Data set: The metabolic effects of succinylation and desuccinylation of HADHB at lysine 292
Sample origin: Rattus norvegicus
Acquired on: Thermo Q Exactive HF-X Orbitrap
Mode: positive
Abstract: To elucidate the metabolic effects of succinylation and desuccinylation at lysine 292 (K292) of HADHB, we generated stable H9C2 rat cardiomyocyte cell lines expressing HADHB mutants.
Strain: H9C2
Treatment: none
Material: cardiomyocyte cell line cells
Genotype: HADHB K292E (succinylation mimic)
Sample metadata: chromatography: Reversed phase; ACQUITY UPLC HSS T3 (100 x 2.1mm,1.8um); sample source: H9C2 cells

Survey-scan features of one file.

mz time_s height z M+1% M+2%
160.1812 57 4.4e6 - - -
348.9907 57 4.4e6 - - -
150.0142 57 4.3e6 - - -
582.8340 57 3.1e6 - - -
180.1475 57 2.6e6 - - -
237.1469 57 2.3e6 - - -
313.2352 57 2.3e6 - - -
352.9829 57 1.9e6 - - -
207.0589 57 1.8e6 - - -
126.0546 57 1.8e6 - - -
229.9417 57 1.3e6 - - -
157.0850 57 1.3e6 - - -
200.7654 58 9.4e6 - - -
277.0626 58 8.4e6 - - -
89.5073 58 8.3e6 - - -
147.1620 58 6.9e6 - - -
170.0328 58 4.9e6 - - -
156.0764 58 4.6e6 - - -
280.0926 58 4.4e6 - - -
307.6523 58 4.2e6 - - -
198.0853 58 3.6e6 - - -
263.1463 58 3.4e6 - - -
299.0436 58 3.0e6 - - -
98.0970 58 3.0e6 - - -
164.0080 58 2.9e6 - - -
142.0475 58 2.7e6 - - -
244.0793 58 2.6e6 - - -
185.9600 58 1.6e6 - - -
85.0892 59 7.6e6 - - -
106.0501 59 7.2e6 - - -
76.0400 59 6.8e6 - - -
110.0271 59 3.9e6 - - -
403.0308 59 3.9e6 - - -
289.9441 59 2.4e6 - - -
144.0481 59 2.4e6 - - -
283.9875 59 1.7e6 - - -
142.0263 59 1.2e6 - - -
126.0220 60 8.9e6 - - -
133.0741 60 7.0e6 - - -
122.0714 60 6.2e6 - - -
